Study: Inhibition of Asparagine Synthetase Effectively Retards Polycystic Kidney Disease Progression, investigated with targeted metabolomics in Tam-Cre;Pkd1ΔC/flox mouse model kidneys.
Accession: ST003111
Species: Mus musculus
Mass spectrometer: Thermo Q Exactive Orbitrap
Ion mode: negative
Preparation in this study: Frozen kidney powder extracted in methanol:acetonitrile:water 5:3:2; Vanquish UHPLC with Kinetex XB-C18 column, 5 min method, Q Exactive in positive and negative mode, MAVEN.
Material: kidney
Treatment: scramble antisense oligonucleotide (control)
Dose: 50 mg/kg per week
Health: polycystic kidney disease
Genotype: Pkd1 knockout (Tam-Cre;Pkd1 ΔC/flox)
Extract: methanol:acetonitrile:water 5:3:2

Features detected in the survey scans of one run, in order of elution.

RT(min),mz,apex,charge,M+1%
2.82,726.500,8.5e4,-,-
2.82,866.464,7.5e4,-,-
2.82,779.523,7.3e4,-,-
2.82,217.108,7.0e4,-,-
2.82,143.035,6.1e4,-,-
2.82,97.579,6.0e4,-,-
2.82,306.201,5.8e4,-,-
2.83,865.579,4.1e5,-,-
2.83,535.413,2.2e5,-,-
2.83,165.041,2.2e5,-,-
2.83,97.328,2.2e5,-,-
2.83,912.569,2.0e5,-,-
2.83,851.563,1.8e5,-,-
2.83,702.597,1.6e5,-,-
2.83,819.595,1.3e5,-,-
2.83,365.343,1.2e5,-,-
2.83,618.485,1.2e5,-,-
2.83,822.537,9.9e4,1,42
2.83,538.377,8.8e4,-,-
2.83,759.566,8.6e4,-,-
2.83,783.500,8.3e4,-,-
2.83,612.386,7.8e4,-,-
2.83,297.120,7.7e4,-,-
2.83,821.566,7.2e4,-,-
2.83,185.118,6.4e4,-,-
2.83,761.496,6.0e4,-,-
2.83,910.553,5.7e4,-,-
2.83,789.527,3.4e5,-,-
2.83,892.606,8.9e4,-,-
2.83,155.071,6.0e4,-,-
2.83,135.971,5.6e4,-,-
2.83,83.025,5.3e5,-,-
2.83,375.277,1.8e5,1,31
2.83,433.333,1.1e5,-,-
2.84,513.355,6.7e4,-,-
2.84,822.564,6.0e4,-,-
2.84,365.247,4.2e5,1,16
2.84,740.524,3.4e5,1,49
2.84,821.534,2.2e5,-,-
2.84,328.232,1.5e5,-,-
2.84,375.309,9.6e4,-,-
2.84,390.329,9.5e4,-,-
2.84,538.387,7.2e4,-,-
2.84,876.504,7.0e4,-,-
2.84,417.322,6.8e4,-,-
2.84,596.526,6.5e4,-,-
2.85,199.098,7.0e4,-,-
2.85,185.046,6.5e4,-,-
2.85,189.040,6.4e4,-,-
2.85,481.302,6.2e4,-,-
2.85,327.180,6.1e4,-,-
2.85,337.205,1.7e5,-,-
2.86,403.325,3.7e5,-,-
2.86,280.236,2.7e5,-,-
2.86,609.528,2.6e5,-,-
2.86,547.422,1.2e5,-,-
2.86,201.113,6.3e4,-,-
2.86,635.544,3.7e5,1,46
2.86,845.611,2.8e5,-,-
2.86,715.610,2.2e5,1,55
2.86,75.009,1.1e5,-,-
2.86,611.329,8.7e4,-,-
2.86,214.859,8.1e4,-,-
2.86,183.005,6.8e4,-,-
2.86,721.481,6.2e4,-,-
2.86,892.607,6.1e4,-,-
2.86,828.576,5.7e4,-,-
2.87,132.868,6.9e5,-,-
2.87,389.292,6.2e5,-,-
2.87,327.254,1.1e5,-,-
2.87,171.048,6.6e4,-,-
2.87,734.477,5.7e4,-,-
2.87,890.592,6.2e4,-,-
2.87,107.923,6.0e4,-,-
2.87,366.217,5.8e4,-,-
2.87,687.578,7.2e4,-,-
2.87,466.310,6.9e4,-,-
2.88,791.522,8.1e4,-,-
2.88,852.566,6.7e4,-,-
2.88,903.524,6.5e4,-,-
2.88,415.307,1.5e5,-,-
2.88,159.942,9.4e4,-,-
2.88,95.728,6.2e4,-,-
2.88,793.535,5.8e4,-,-
2.88,391.262,5.7e4,-,-
2.88,501.398,5.7e4,-,-
2.89,485.348,1.9e5,-,-
2.89,846.615,8.1e4,-,-
2.89,713.494,5.9e4,-,-
2.89,126.965,6.5e5,-,-
2.89,106.041,6.2e5,-,-
2.90,597.529,3.5e5,1,41
2.90,863.556,2.8e5,-,-
2.90,526.294,9.6e4,-,-
2.90,733.503,7.6e4,-,-
2.90,715.492,7.6e4,-,-
2.90,354.247,7.4e4,-,-
2.90,240.077,7.1e4,-,-
2.90,714.508,7.0e4,-,-
2.90,96.009,6.4e4,-,-
2.90,269.212,6.2e4,-,-
2.90,381.337,1.8e5,-,-
2.90,160.937,1.3e5,-,-
2.90,792.530,1.1e5,-,-
2.90,425.364,6.3e4,-,-
2.90,513.366,6.2e4,-,-
2.91,521.387,6.7e4,-,-
2.91,473.367,6.3e4,-,-
2.91,695.466,5.8e4,-,-
2.92,641.591,1.7e5,-,-
2.92,464.315,1.1e5,-,-
2.92,389.336,1.0e5,-,-
2.92,311.296,5.3e5,-,-
2.93,393.313,6.6e4,-,-
2.93,399.097,2.5e5,-,-
2.93,459.119,1.7e5,-,-
2.93,136.863,1.7e5,-,-
2.93,312.299,1.2e5,-,-
2.93,592.364,8.2e4,-,-
2.94,213.150,9.2e4,-,-
2.94,287.994,8.4e4,-,-
2.94,867.550,6.7e4,-,-
2.94,169.087,6.1e4,-,-
2.94,305.249,2.3e5,-,-
2.95,451.325,5.9e4,-,-
2.95,99.020,5.7e4,-,-
2.96,661.560,2.3e5,1,46
2.96,367.215,7.4e4,-,-
2.96,367.273,6.4e4,-,-
2.96,243.160,6.4e4,-,-
2.96,369.267,6.4e4,-,-
2.97,759.518,1.3e5,-,-
2.97,389.286,1.2e5,-,-
2.97,103.040,8.6e4,-,-
2.97,841.579,5.9e4,-,-
2.97,419.320,5.8e4,-,-
2.97,237.099,7.7e4,-,-
2.97,893.611,5.9e4,-,-
2.97,330.292,5.7e4,-,-
2.98,83.025,4.3e5,-,-
2.98,742.511,8.3e4,-,-
2.98,724.486,6.2e4,1,73
2.98,341.270,4.2e5,1,19
2.98,797.534,3.0e5,-,-
2.98,671.565,9.2e4,-,-
2.98,759.566,6.8e4,-,-
2.98,760.518,5.8e4,-,-
2.98,99.045,5.8e4,-,-
2.99,389.296,3.9e5,-,-
2.99,499.364,1.7e5,1,48
2.99,799.540,6.4e4,-,-
2.99,199.170,6.1e4,-,-
2.99,417.322,6.0e4,-,-
2.99,714.508,5.9e4,-,-
2.99,741.507,1.3e5,-,-
2.99,461.349,8.8e4,-,-
2.99,869.611,6.2e4,-,-
3.00,136.863,1.7e5,-,-
3.00,474.388,1.6e5,-,-
3.00,337.311,9.7e4,-,-
3.00,315.145,7.6e4,-,-
3.00,390.295,6.8e4,-,-
3.00,245.067,6.7e4,-,-
3.00,387.293,6.4e4,-,-
3.00,558.402,6.1e4,-,-
3.00,798.538,1.6e5,-,-
3.00,306.197,6.4e4,-,-
3.01,240.081,6.1e4,-,-
3.01,106.041,2.5e5,-,-
3.01,371.138,7.5e4,-,-
3.01,307.194,6.9e4,-,-
3.02,776.552,8.1e4,-,-
3.02,214.859,6.6e4,-,-
3.02,80.917,5.6e5,-,-
3.02,160.937,1.6e5,-,-
3.02,242.176,1.4e5,-,-
3.02,85.030,8.0e4,-,-
3.02,327.180,6.1e4,-,-
3.04,395.293,8.4e4,-,-
3.04,411.348,6.8e4,-,-
3.04,521.387,6.6e4,-,-
3.05,65.059,6.5e5,-,-
3.05,368.266,6.3e5,-,-
3.05,132.868,6.1e5,-,-
3.05,790.503,1.1e5,-,-
3.05,486.273,1.1e5,-,-
3.05,528.310,8.6e4,-,-
3.05,816.519,7.4e4,-,-
3.05,269.249,7.1e4,-,-
3.05,194.906,7.0e4,-,-
3.05,441.263,2.2e5,-,-
3.05,367.269,1.5e5,-,-
3.06,299.259,2.1e5,1,27
3.06,72.993,9.2e4,-,-
3.06,323.220,8.7e4,-,-
3.06,742.511,6.4e4,-,-
3.06,99.926,3.0e5,-,-
3.06,161.914,2.3e5,-,-
3.06,393.296,2.0e5,-,-
3.06,227.093,7.6e4,-,-
